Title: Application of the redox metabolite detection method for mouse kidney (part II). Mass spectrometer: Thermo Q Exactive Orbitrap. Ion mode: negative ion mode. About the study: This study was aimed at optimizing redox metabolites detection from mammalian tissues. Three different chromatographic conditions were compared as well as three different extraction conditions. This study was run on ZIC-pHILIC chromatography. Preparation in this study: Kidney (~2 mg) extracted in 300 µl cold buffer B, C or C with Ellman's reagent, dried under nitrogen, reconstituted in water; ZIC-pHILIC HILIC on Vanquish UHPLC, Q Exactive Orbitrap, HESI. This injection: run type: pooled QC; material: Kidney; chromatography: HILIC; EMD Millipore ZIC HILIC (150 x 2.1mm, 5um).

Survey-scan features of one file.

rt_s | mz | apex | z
164 | 101.024 | 6.3e5 | -
164 | 138.020 | 5.3e5 | -
164 | 173.118 | 4.4e5 | -
164 | 122.995 | 3.8e5 | -
164 | 178.999 | 2.5e5 | -
164 | 210.023 | 2.2e5 | -
164 | 224.022 | 1.7e5 | -
164 | 220.065 | 1.5e5 | -
164 | 204.913 | 8.3e4 | -
164 | 96.985 | 7.9e4 | -
164 | 151.981 | 7.9e4 | -
165 | 256.046 | 3.1e5 | 1
165 | 238.045 | 2.8e5 | -
165 | 138.942 | 1.7e5 | -
165 | 254.013 | 1.5e5 | -
165 | 282.008 | 1.1e5 | -
165 | 241.145 | 1.0e5 | -
165 | 806.596 | 9.0e4 | -
165 | 187.098 | 8.6e4 | -
165 | 165.056 | 7.8e4 | -
166 | 171.999 | 5.1e5 | -
166 | 382.018 | 1.6e5 | -
166 | 214.036 | 1.5e5 | -
166 | 227.140 | 1.1e5 | -
166 | 172.106 | 1.1e5 | -
166 | 185.155 | 1.0e5 | -
166 | 772.534 | 8.5e4 | -
166 | 119.050 | 8.3e4 | -
166 | 191.020 | 8.1e4 | -
166 | 252.043 | 8.1e4 | -
166 | 238.128 | 7.8e4 | -
168 | 261.937 | 3.2e5 | -
168 | 236.048 | 7.9e5 | -
168 | 186.077 | 1.1e5 | -
169 | 792.545 | 1.2e5 | -
169 | 126.012 | 9.7e4 | -
169 | 364.061 | 7.8e4 | -
171 | 168.082 | 2.9e5 | -
171 | 172.958 | 2.8e5 | -
171 | 397.947 | 2.7e5 | 1
171 | 75.009 | 1.5e5 | -
171 | 151.993 | 1.2e5 | -
171 | 171.005 | 1.2e5 | -
171 | 155.071 | 8.1e4 | -
171 | 225.186 | 7.9e4 | -
171 | 382.551 | 7.8e4 | -
172 | 248.096 | 5.2e5 | -
172 | 101.061 | 4.3e5 | -
172 | 144.111 | 2.0e5 | -
172 | 83.014 | 1.9e5 | -
172 | 153.067 | 8.7e4 | -
172 | 109.029 | 8.4e4 | -
174 | 204.051 | 6.2e5 | -
174 | 310.003 | 4.0e5 | 1
174 | 179.992 | 2.1e5 | -
174 | 149.000 | 1.8e5 | -
174 | 114.020 | 1.3e5 | -
174 | 98.001 | 1.3e5 | -
174 | 247.995 | 1.3e5 | -
174 | 125.900 | 1.2e5 | -
174 | 159.103 | 1.2e5 | -
174 | 140.978 | 1.1e5 | -
174 | 257.067 | 9.2e4 | -
174 | 747.521 | 9.0e4 | -
174 | 169.087 | 8.9e4 | -
174 | 238.128 | 8.3e4 | -
175 | 95.980 | 5.7e5 | -
175 | 148.988 | 1.7e5 | -
175 | 233.030 | 1.5e5 | -
175 | 98.025 | 1.3e5 | -
175 | 293.151 | 1.1e5 | -
175 | 231.588 | 7.9e4 | -
175 | 224.986 | 7.8e4 | -
177 | 156.067 | 6.4e5 | -
177 | 179.989 | 2.7e5 | -
177 | 178.984 | 2.4e5 | -
177 | 366.970 | 1.7e5 | -
177 | 123.056 | 1.6e5 | -
177 | 392.101 | 1.3e5 | -
177 | 213.186 | 1.1e5 | -
177 | 145.051 | 1.1e5 | -
178 | 133.994 | 2.1e5 | -
178 | 150.002 | 1.1e5 | -
178 | 273.091 | 9.8e4 | -
178 | 125.024 | 9.7e4 | -
178 | 244.028 | 9.1e4 | -
178 | 235.109 | 7.8e4 | -
180 | 122.003 | 5.3e5 | -
180 | 105.019 | 3.0e5 | -
180 | 428.041 | 1.9e5 | 1
180 | 149.994 | 1.9e5 | -
180 | 513.665 | 1.1e5 | -
180 | 172.025 | 9.8e4 | -
180 | 113.024 | 9.5e4 | -
180 | 501.665 | 8.8e4 | -
181 | 84.009 | 6.0e5 | -
181 | 190.054 | 4.7e5 | -
181 | 149.001 | 1.6e5 | -
181 | 190.036 | 1.3e5 | -
181 | 392.102 | 1.1e5 | -
181 | 312.172 | 1.0e5 | -
181 | 188.035 | 8.3e4 | -
183 | 121.041 | 8.7e5 | -
183 | 114.936 | 4.7e5 | -
183 | 201.113 | 4.7e5 | -
183 | 188.093 | 4.2e5 | -
183 | 134.061 | 2.5e5 | -
183 | 255.160 | 1.2e5 | -
183 | 298.003 | 1.0e5 | -
183 | 228.010 | 1.0e5 | -
183 | 261.055 | 1.0e5 | -
183 | 525.161 | 9.2e4 | -
183 | 722.516 | 9.1e4 | -
183 | 151.001 | 8.7e4 | -
184 | 161.989 | 7.2e5 | -
184 | 130.931 | 6.7e5 | -
184 | 123.902 | 3.7e5 | -
184 | 96.977 | 3.4e5 | -
184 | 122.968 | 3.2e5 | -
184 | 132.929 | 2.7e5 | -
184 | 107.934 | 2.7e5 | -
184 | 417.120 | 2.7e5 | 1
184 | 196.867 | 2.4e5 | -
184 | 116.935 | 2.4e5 | -
184 | 120.009 | 1.9e5 | -
184 | 212.835 | 1.8e5 | -
184 | 72.970 | 1.7e5 | -
184 | 214.833 | 1.7e5 | -
184 | 223.799 | 1.4e5 | -
184 | 141.019 | 1.3e5 | -
184 | 199.982 | 1.3e5 | -
184 | 401.049 | 1.2e5 | 1
184 | 148.023 | 1.1e5 | -
184 | 186.041 | 1.0e5 | -
184 | 221.801 | 9.5e4 | -
184 | 78.011 | 9.3e4 | -
186 | 105.936 | 5.5e5 | -
186 | 290.979 | 3.7e5 | 1
186 | 194.869 | 2.6e5 | -
186 | 80.965 | 2.3e5 | -
186 | 311.915 | 2.1e5 | -
186 | 149.994 | 2.0e5 | -
186 | 144.976 | 1.9e5 | -
186 | 307.960 | 1.7e5 | -
186 | 122.033 | 1.3e5 | -
186 | 204.913 | 1.3e5 | -
186 | 97.983 | 1.2e5 | -
186 | 205.832 | 8.8e4 | -
186 | 256.046 | 8.3e4 | -
187 | 205.035 | 3.9e5 | -
187 | 175.025 | 2.5e5 | -
187 | 198.990 | 2.1e5 | -
187 | 396.948 | 1.9e5 | -
187 | 133.087 | 1.7e5 | -
187 | 154.015 | 1.4e5 | -
187 | 100.040 | 1.2e5 | -
187 | 378.988 | 1.2e5 | 1
187 | 118.059 | 1.1e5 | -
187 | 198.954 | 1.0e5 | -
187 | 304.050 | 8.5e4 | -
187 | 253.145 | 8.4e4 | -
187 | 169.098 | 8.1e4 | -
189 | 146.028 | 7.9e5 | -
189 | 174.041 | 5.0e5 | -
189 | 158.010 | 2.0e5 | -
189 | 125.900 | 1.9e5 | -
189 | 209.003 | 1.4e5 | -
189 | 127.076 | 1.2e5 | -
189 | 171.066 | 8.6e4 | -
190 | 465.073 | 4.9e5 | 1
190 | 224.978 | 3.4e5 | -
190 | 161.046 | 1.8e5 | -
190 | 854.589 | 1.3e5 | -
190 | 152.971 | 1.3e5 | -
190 | 182.484 | 1.3e5 | -
190 | 468.953 | 1.2e5 | -
190 | 241.083 | 1.1e5 | -
190 | 140.978 | 1.1e5 | -
190 | 362.073 | 1.0e5 | -
190 | 236.005 | 9.4e4 | -
190 | 258.921 | 9.1e4 | -
190 | 188.939 | 8.9e4 | -
190 | 276.667 | 8.8e4 | -
190 | 255.365 | 8.5e4 | -
190 | 159.066 | 8.5e4 | -
190 | 412.082 | 8.5e4 | -
190 | 244.046 | 8.3e4 | -
190 | 221.155 | 7.9e4 | -
191 | 167.989 | 3.2e5 | -
191 | 85.030 | 2.5e5 | -
191 | 189.113 | 2.4e5 | -
191 | 259.046 | 1.4e5 | -
191 | 127.015 | 1.3e5 | -
191 | 306.964 | 9.7e4 | -
191 | 415.010 | 9.3e4 | -
191 | 279.135 | 8.5e4 | -
191 | 200.174 | 8.4e4 | -
191 | 297.047 | 7.8e4 | -
193 | 223.985 | 6.6e5 | 1
193 | 203.050 | 4.8e5 | -
193 | 99.009 | 3.7e5 | -
193 | 150.986 | 3.0e5 | -
193 | 152.983 | 2.3e5 | -
193 | 201.124 | 2.1e5 | -
193 | 143.071 | 1.9e5 | -
193 | 223.980 | 1.1e5 | -
193 | 321.965 | 1.0e5 | -
194 | 275.988 | 2.8e5 | -
194 | 276.980 | 1.8e5 | -
194 | 260.923 | 1.1e5 | -
194 | 242.221 | 8.3e4 | -
194 | 461.908 | 8.1e4 | -
196 | 128.035 | 3.4e5 | -
196 | 178.984 | 2.4e5 | -
196 | 204.976 | 1.6e5 | -
196 | 188.072 | 1.4e5 | -
196 | 169.062 | 1.3e5 | -
196 | 308.099 | 9.5e4 | -
196 | 762.552 | 9.4e4 | -
196 | 135.002 | 8.7e4 | -
196 | 244.906 | 8.2e4 | -
196 | 150.002 | 8.1e4 | -
197 | 176.039 | 5.4e5 | -
197 | 460.905 | 3.3e5 | -
197 | 260.150 | 3.1e5 | -
197 | 327.073 | 2.4e5 | -
197 | 188.002 | 2.2e5 | -
197 | 174.077 | 1.8e5 | -
197 | 270.008 | 1.6e5 | -
197 | 367.981 | 1.6e5 | -
197 | 368.974 | 1.4e5 | -
197 | 250.145 | 1.1e5 | -
197 | 207.139 | 9.9e4 | -
197 | 254.013 | 9.7e4 | -
197 | 227.071 | 9.7e4 | -
197 | 417.097 | 9.5e4 | -
197 | 284.163 | 9.1e4 | -
197 | 869.578 | 8.1e4 | -
197 | 370.580 | 7.9e4 | -
197 | 255.365 | 7.8e4 | -
199 | 396.999 | 8.7e5 | 1
199 | 167.994 | 5.0e5 | -
199 | 111.009 | 4.2e5 | -
199 | 136.994 | 2.9e5 | -
199 | 188.028 | 2.7e5 | -
199 | 131.035 | 2.6e5 | -
199 | 124.992 | 1.8e5 | -
199 | 103.999 | 1.7e5 | -
199 | 188.020 | 1.1e5 | -
199 | 74.025 | 1.0e5 | -
199 | 406.199 | 8.2e4 | -
200 | 213.012 | 2.4e5 | -
200 | 86.000 | 2.1e5 | -
200 | 148.024 | 1.5e5 | -
200 | 186.077 | 1.4e5 | -
200 | 426.899 | 1.2e5 | -
200 | 119.035 | 8.5e4 | -
200 | 233.013 | 8.5e4 | -
202 | 199.997 | 8.3e5 | -
202 | 248.079 | 5.3e5 | 1
202 | 180.996 | 1.5e5 | -
202 | 96.999 | 1.4e5 | -
202 | 426.985 | 8.5e4 | -
202 | 335.947 | 8.4e4 | -
203 | 151.051 | 3.8e5 | -
203 | 321.156 | 2.9e5 | -
203 | 145.014 | 1.9e5 | -
203 | 464.893 | 1.5e5 | -
203 | 153.988 | 1.4e5 | -
203 | 169.014 | 1.4e5 | -
203 | 431.932 | 1.3e5 | -
203 | 326.188 | 1.1e5 | -
205 | 183.066 | 7.8e5 | -
205 | 448.919 | 4.7e5 | 1
205 | 191.020 | 3.4e5 | -
205 | 173.009 | 2.8e5 | -
205 | 187.960 | 2.7e5 | -
205 | 212.020 | 1.2e5 | -
205 | 106.736 | 1.1e5 | -
205 | 426.107 | 1.0e5 | -
205 | 312.172 | 1.0e5 | -
205 | 266.151 | 9.9e4 | -
205 | 251.104 | 9.3e4 | -
205 | 302.967 | 8.5e4 | -
205 | 522.219 | 8.5e4 | -
205 | 336.138 | 8.1e4 | -
206 | 268.046 | 8.3e5 | 1
206 | 382.948 | 4.8e5 | -
206 | 231.078 | 4.7e5 | -
206 | 170.958 | 2.2e5 | -
206 | 181.991 | 2.2e5 | -
206 | 366.970 | 1.9e5 | -
206 | 105.022 | 1.5e5 | -
206 | 290.957 | 1.4e5 | -
206 | 207.139 | 1.3e5 | -
206 | 138.968 | 1.3e5 | -
206 | 488.912 | 1.2e5 | -
206 | 236.005 | 8.1e4 | -
208 | 212.965 | 9.4e5 | -
208 | 123.009 | 5.1e5 | -
208 | 142.963 | 4.8e5 | -
208 | 430.928 | 4.4e5 | -
208 | 113.036 | 4.3e5 | -
208 | 425.103 | 4.2e5 | -
208 | 405.197 | 3.1e5 | -
208 | 168.030 | 2.3e5 | -
208 | 225.150 | 2.0e5 | -
208 | 75.009 | 1.8e5 | -
208 | 764.530 | 1.7e5 | -
208 | 619.959 | 1.4e5 | -
208 | 291.949 | 1.1e5 | -
209 | 289.954 | 6.1e5 | -
209 | 124.987 | 3.5e5 | -
209 | 291.957 | 3.4e5 | -
209 | 344.036 | 2.8e5 | -
209 | 71.014 | 2.6e5 | -
209 | 263.107 | 1.4e5 | -
209 | 343.968 | 1.1e5 | -
209 | 456.940 | 9.9e4 | -
211 | 89.024 | 9.8e5 | -
211 | 87.045 | 7.8e5 | -
211 | 161.009 | 7.0e5 | -
211 | 135.971 | 6.8e5 | -
211 | 618.957 | 5.6e5 | -
211 | 261.958 | 2.4e5 | -
211 | 306.966 | 2.4e5 | -
211 | 231.135 | 1.7e5 | -
211 | 294.960 | 1.6e5 | -
212 | 481.972 | 1.2e5 | -
212 | 185.960 | 5.9e5 | -
212 | 145.051 | 3.2e5 | -
212 | 394.754 | 2.5e5 | -
213 | 335.135 | 5.1e5 | -
213 | 156.959 | 9.0e5 | -
213 | 243.985 | 4.3e5 | -
213 | 363.573 | 3.4e5 | -
213 | 233.986 | 3.4e5 | -
215 | 117.019 | 9.8e5 | -
215 | 261.990 | 4.1e5 | -
215 | 417.951 | 3.9e5 | -
215 | 245.982 | 3.4e5 | -
215 | 531.943 | 3.2e5 | -
216 | 234.969 | 5.0e5 | -
219 | 261.996 | 7.1e5 | -
219 | 395.030 | 6.2e5 | -
221 | 257.951 | 9.8e5 | -
221 | 258.023 | 7.6e5 | -
224 | 277.995 | 9.7e5 | -
224 | 286.972 | 8.0e5 | -
229 | 395.170 | 9.2e5 | -
231 | 607.977 | 9.6e5 | -
244 | 259.963 | 8.4e5 | -
245 | 212.984 | 9.3e5 | -
245 | 277.995 | 9.0e5 | -
247 | 309.984 | 8.6e5 | -
247 | 395.053 | 8.5e5 | -
248 | 395.174 | 6.7e5 | -
248 | 233.986 | 7.9e5 | -
248 | 257.873 | 7.3e5 | -
249 | 261.996 | 2.4e5 | -
250 | 311.169 | 4.3e5 | -
251 | 273.001 | 9.4e5 | -
253 | 394.916 | 6.4e5 | -
253 | 140.990 | 5.8e5 | -
253 | 322.989 | 4.2e5 | -
253 | 394.757 | 4.1e5 | -
253 | 258.093 | 4.1e5 | -
253 | 279.233 | 3.2e5 | -
254 | 130.051 | 7.6e5 | -
254 | 115.076 | 6.6e5 | -
254 | 277.995 | 2.9e5 | -
255 | 257.869 | 2.5e5 | -
255 | 604.001 | 2.1e5 | -
255 | 71.014 | 4.8e5 | -
255 | 215.104 | 4.8e5 | -
255 | 258.091 | 2.6e5 | -
255 | 395.054 | 2.4e5 | -
255 | 481.973 | 2.1e5 | -
257 | 255.099 | 5.5e5 | -
257 | 87.009 | 8.5e5 | -
257 | 185.009 | 5.4e5 | -
257 | 382.965 | 3.6e5 | -
257 | 123.999 | 2.3e5 | -
258 | 395.030 | 2.4e5 | -
258 | 207.087 | 4.1e5 | -
258 | 189.004 | 4.1e5 | -
258 | 288.918 | 3.9e5 | -
258 | 137.941 | 3.8e5 | -
258 | 187.109 | 3.2e5 | -
258 | 234.969 | 3.1e5 | -
258 | 339.200 | 2.9e5 | -
258 | 114.936 | 2.5e5 | -
258 | 266.090 | 2.2e5 | -
258 | 483.897 | 2.1e5 | -
258 | 556.327 | 2.0e5 | -
258 | 584.359 | 1.8e5 | -
258 | 472.942 | 1.8e5 | -
258 | 229.011 | 1.7e5 | -
259 | 283.264 | 5.9e5 | -
259 | 506.948 | 5.4e5 | -
